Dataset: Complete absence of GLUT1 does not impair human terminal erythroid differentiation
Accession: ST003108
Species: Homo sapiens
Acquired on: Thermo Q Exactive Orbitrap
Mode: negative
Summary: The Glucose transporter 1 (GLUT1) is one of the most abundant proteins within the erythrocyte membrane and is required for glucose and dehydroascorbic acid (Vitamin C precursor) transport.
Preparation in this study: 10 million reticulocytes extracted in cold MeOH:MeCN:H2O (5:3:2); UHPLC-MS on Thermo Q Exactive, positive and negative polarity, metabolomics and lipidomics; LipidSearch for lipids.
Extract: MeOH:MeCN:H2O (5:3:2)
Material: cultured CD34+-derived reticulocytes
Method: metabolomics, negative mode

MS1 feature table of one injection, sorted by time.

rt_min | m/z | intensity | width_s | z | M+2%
2.05 | 839.561 | 8.1e3 | 8 | - | -
2.05 | 917.538 | 6.9e3 | 2 | - | -
2.05 | 169.122 | 6.7e3 | 2 | - | -
2.05 | 305.176 | 6.4e3 | 2 | - | -
2.05 | 855.595 | 5.3e3 | 3 | - | -
2.05 | 528.069 | 4.2e3 | 2 | - | -
2.06 | 227.165 | 4.8e4 | 6 | 1 | -
2.06 | 258.052 | 3.2e4 | 1 | - | -
2.06 | 243.196 | 3.0e4 | 3 | - | -
2.06 | 191.107 | 2.5e4 | 3 | - | -
2.07 | 267.114 | 2.3e4 | 2 | - | -
2.07 | 219.102 | 1.5e4 | 4 | - | -
2.07 | 313.238 | 1.2e4 | 4 | - | -
2.07 | 233.154 | 9.0e3 | 4 | - | -
2.07 | 489.146 | 5.5e3 | 6 | - | -
2.07 | 403.252 | 3.0e4 | 23 | - | -
2.07 | 405.304 | 5.0e3 | 2 | - | -
2.08 | 309.171 | 6.0e4 | 2 | - | -
2.08 | 241.180 | 4.6e4 | 5 | 1 | -
2.08 | 389.076 | 4.6e4 | 2 | - | -
2.08 | 285.207 | 3.0e4 | 2 | - | -
2.08 | 242.082 | 2.2e4 | 2 | - | -
2.08 | 311.223 | 1.9e4 | 5 | - | -
2.08 | 167.143 | 1.4e4 | 2 | - | -
2.09 | 255.196 | 6.1e4 | 2 | - | -
2.09 | 152.885 | 6.1e4 | 2 | - | -
2.09 | 307.077 | 1.9e4 | 3 | - | -
2.09 | 207.138 | 1.5e4 | 4 | - | -
2.09 | 118.898 | 4.4e4 | 2 | - | -
2.09 | 710.972 | 2.7e4 | 3 | - | -
2.09 | 253.181 | 2.5e4 | 2 | - | -
2.09 | 289.087 | 2.4e4 | 2 | - | -
2.09 | 151.888 | 2.0e4 | 3 | - | -
2.09 | 120.895 | 1.9e4 | 3 | - | -
2.09 | 175.112 | 1.1e4 | 2 | - | -
2.10 | 231.175 | 4.7e4 | 2 | - | -
2.10 | 607.476 | 4.6e4 | 1 | - | -
2.10 | 593.325 | 4.4e4 | 1 | - | -
2.10 | 583.385 | 3.7e4 | 2 | 1 | -
2.10 | 711.979 | 3.5e4 | 2 | - | -
2.10 | 367.261 | 3.5e4 | 3 | - | -
2.10 | 751.573 | 3.5e4 | 2 | - | -
2.10 | 361.142 | 3.3e4 | 3 | - | -
2.10 | 233.190 | 3.2e4 | 1 | - | -
2.10 | 366.267 | 3.0e4 | 2 | - | -
2.10 | 661.362 | 3.0e4 | 2 | - | -
2.10 | 326.188 | 2.9e4 | 2 | - | -
2.10 | 340.202 | 2.6e4 | 2 | - | -
2.10 | 697.964 | 2.6e4 | 2 | - | -
2.10 | 508.192 | 2.6e4 | 4 | - | -
2.10 | 138.889 | 2.5e4 | 3 | - | -
2.10 | 180.032 | 2.5e4 | 2 | - | -
2.10 | 312.172 | 2.5e4 | 3 | - | -
2.10 | 243.160 | 2.4e4 | 2 | - | -
2.10 | 314.146 | 2.3e4 | 1 | - | -
2.10 | 684.455 | 2.2e4 | 4 | - | -
2.10 | 291.160 | 2.2e4 | 4 | - | -
2.10 | 69.420 | 2.1e4 | 1 | - | -
2.10 | 437.254 | 1.9e4 | 1 | 1 | -
2.10 | 217.159 | 1.8e4 | 1 | - | -
2.10 | 367.160 | 1.8e4 | 17 | - | -
2.10 | 723.980 | 1.6e4 | 4 | - | -
2.10 | 768.554 | 1.3e4 | 5 | - | -
2.10 | 266.151 | 1.2e4 | 4 | - | -
2.10 | 582.378 | 1.1e4 | 7 | - | -
2.10 | 248.973 | 1.0e4 | 3 | - | -
2.10 | 404.255 | 1.0e4 | 14 | - | -
2.10 | 792.530 | 9.5e3 | 7 | - | -
2.10 | 723.477 | 8.5e3 | 4 | - | -
2.10 | 615.359 | 8.3e3 | 2 | - | -
2.10 | 241.217 | 7.9e3 | 5 | - | -
2.10 | 221.081 | 7.7e3 | 4 | - | -
2.10 | 507.120 | 7.4e3 | 6 | - | -
2.10 | 901.544 | 3.8e4 | 3 | 1 | -
2.10 | 699.476 | 2.3e4 | 2 | - | -
2.10 | 315.136 | 1.8e4 | 3 | - | -
2.10 | 595.387 | 1.5e4 | 4 | - | -
2.11 | 318.904 | 3.4e4 | 1 | - | -
2.11 | 710.470 | 2.5e4 | 3 | - | -
2.11 | 335.139 | 2.0e4 | 3 | - | -
2.11 | 327.218 | 1.8e4 | 3 | - | -
2.11 | 362.158 | 1.7e4 | 2 | - | -
2.11 | 426.876 | 1.2e4 | 1 | - | -
2.12 | 819.550 | 1.4e4 | 4 | - | -
2.12 | 778.553 | 1.3e4 | 8 | - | -
2.12 | 383.174 | 1.2e4 | 7 | - | -
2.12 | 242.055 | 7.2e3 | 5 | - | -
2.12 | 761.519 | 5.8e3 | 3 | - | -
2.13 | 247.170 | 5.5e4 | 2 | - | -
2.13 | 263.165 | 5.1e4 | 1 | - | -
2.13 | 323.186 | 2.9e4 | 2 | - | -
2.13 | 190.099 | 2.5e4 | 2 | - | -
2.13 | 181.159 | 2.3e4 | 3 | - | -
2.13 | 373.045 | 2.2e4 | 2 | - | -
2.13 | 793.502 | 2.2e4 | 2 | 1 | -
2.13 | 289.181 | 2.1e4 | 2 | - | -
2.13 | 76.986 | 1.2e4 | 1 | - | -
2.13 | 93.000 | 5.1e4 | 2 | - | -
2.13 | 843.517 | 3.0e4 | 3 | 1 | -
2.13 | 339.181 | 2.9e4 | 2 | - | -
2.13 | 315.254 | 2.8e4 | 2 | - | -
2.13 | 301.041 | 2.6e4 | 1 | - | -
2.13 | 379.215 | 2.4e4 | 2 | - | -
2.13 | 75.989 | 1.8e4 | 2 | - | -
2.13 | 828.575 | 9.4e3 | 5 | - | -
2.13 | 371.225 | 8.3e3 | 5 | - | -
2.14 | 257.175 | 5.2e4 | 2 | - | -
2.14 | 524.278 | 2.3e4 | 2 | - | -
2.14 | 279.160 | 2.1e4 | 2 | - | -
2.14 | 888.469 | 1.4e4 | 3 | 1 | -
2.14 | 806.584 | 1.3e4 | 4 | - | -
2.14 | 911.458 | 1.2e4 | 2 | - | -
2.14 | 760.549 | 1.1e4 | 3 | - | -
2.14 | 848.475 | 9.7e3 | 4 | - | -
2.14 | 762.508 | 9.0e3 | 11 | - | -
2.14 | 764.546 | 7.3e3 | 4 | - | -
2.14 | 820.559 | 6.6e3 | 6 | - | -
2.14 | 343.230 | 6.0e3 | 5 | - | -
2.14 | 199.133 | 5.9e3 | 5 | - | -
2.14 | 819.593 | 5.6e3 | 4 | - | -
2.15 | 122.974 | 5.0e3 | 2 | - | -
2.16 | 167.019 | 5.0e4 | 2 | - | -
2.16 | 501.434 | 4.1e4 | 2 | 1 | -
2.16 | 819.518 | 3.0e4 | 4 | - | -
2.16 | 445.084 | 2.8e4 | 3 | 1 | -
2.16 | 564.344 | 2.3e4 | 3 | 1 | -
2.16 | 526.090 | 2.2e4 | 3 | 1 | -
2.16 | 239.165 | 2.2e4 | 3 | - | -
2.16 | 499.071 | 2.1e4 | 2 | - | -
2.16 | 463.095 | 1.5e4 | 2 | - | -
2.16 | 207.138 | 1.4e4 | 3 | - | -
2.16 | 118.898 | 1.2e4 | 4 | - | -
2.16 | 225.007 | 1.2e4 | 3 | - | -
2.16 | 242.038 | 1.1e4 | 2 | - | -
2.16 | 501.069 | 1.1e4 | 2 | - | -
2.16 | 243.035 | 8.8e3 | 2 | - | -
2.16 | 373.063 | 6.3e3 | 3 | - | -
2.16 | 307.077 | 5.5e3 | 3 | - | -
2.16 | 239.128 | 4.7e3 | 3 | - | -
2.17 | 769.502 | 1.3e4 | 3 | - | -
2.17 | 183.138 | 1.2e4 | 3 | - | -
2.17 | 267.196 | 1.1e4 | 4 | - | -
2.17 | 226.024 | 8.0e3 | 3 | - | -
2.17 | 421.262 | 7.3e3 | 7 | - | -
2.18 | 295.227 | 4.5e4 | 3 | 1 | -
2.18 | 327.254 | 7.8e3 | 5 | - | -
2.18 | 341.251 | 6.2e3 | 4 | - | -
2.18 | 672.452 | 4.6e3 | 2 | - | -
2.18 | 845.533 | 2.2e4 | 4 | 1 | -
2.18 | 249.149 | 6.6e3 | 2 | - | -
2.18 | 344.270 | 6.5e3 | 2 | - | -
2.19 | 857.518 | 4.2e4 | 3 | 1 | -
2.19 | 141.054 | 4.8e3 | 3 | - | -
2.20 | 221.154 | 3.9e4 | 2 | - | -
2.20 | 540.341 | 8.5e3 | 3 | - | -
2.20 | 600.203 | 7.5e3 | 3 | - | -
2.20 | 399.251 | 6.2e3 | 3 | - | -
2.20 | 358.249 | 5.6e3 | 5 | - | -
2.20 | 213.185 | 5.4e3 | 6 | - | -
2.21 | 669.401 | 3.2e4 | 2 | - | -
2.21 | 589.337 | 9.7e3 | 5 | - | -
2.21 | 344.173 | 6.2e3 | 4 | - | -
2.21 | 185.117 | 5.6e3 | 7 | - | -
2.21 | 423.112 | 3.6e4 | 2 | - | -
2.21 | 795.517 | 2.4e4 | 5 | - | -
2.21 | 871.547 | 2.2e4 | 5 | - | -
2.21 | 479.301 | 2.0e4 | 2 | - | -
2.21 | 455.277 | 1.9e4 | 5 | - | -
2.21 | 319.227 | 1.0e4 | 3 | - | -
2.21 | 427.218 | 1.0e4 | 2 | - | -
2.21 | 431.210 | 9.1e3 | 2 | - | -
2.21 | 885.541 | 8.6e3 | 2 | - | -
2.21 | 509.260 | 8.2e3 | 3 | - | -
2.21 | 213.149 | 7.7e3 | 3 | - | -
2.21 | 613.559 | 7.3e3 | 4 | - | -
2.21 | 474.222 | 6.6e3 | 4 | - | -
2.21 | 325.257 | 6.4e3 | 5 | - | -
2.21 | 215.092 | 6.4e3 | 4 | - | -
2.21 | 639.130 | 6.4e3 | 4 | - | -
2.21 | 417.303 | 5.9e3 | 5 | - | -
2.21 | 405.286 | 5.8e3 | 3 | - | -
2.21 | 433.262 | 4.2e3 | 3 | - | -
2.22 | 597.343 | 3.3e4 | 2 | - | -
2.22 | 339.236 | 2.9e4 | 17 | - | -
2.22 | 291.160 | 1.4e4 | 2 | - | -
2.22 | 241.217 | 1.2e4 | 5 | - | -
2.22 | 345.283 | 1.0e4 | 5 | - | -
2.22 | 456.270 | 9.9e3 | 5 | - | -
2.22 | 619.348 | 9.6e3 | 5 | - | -
2.22 | 525.310 | 9.1e3 | 2 | - | -
2.22 | 527.253 | 8.7e3 | 5 | - | -
2.22 | 686.969 | 8.3e3 | 3 | - | -
2.22 | 187.096 | 7.9e3 | 6 | - | -
2.22 | 347.262 | 7.9e3 | 5 | - | -
2.22 | 378.303 | 7.4e3 | 5 | - | -
2.22 | 786.505 | 7.2e3 | 4 | - | -
2.22 | 472.258 | 7.2e3 | 5 | - | -
2.22 | 680.549 | 7.0e3 | 3 | - | -
2.22 | 245.103 | 7.0e3 | 3 | - | -
2.22 | 341.161 | 6.8e3 | 2 | - | -
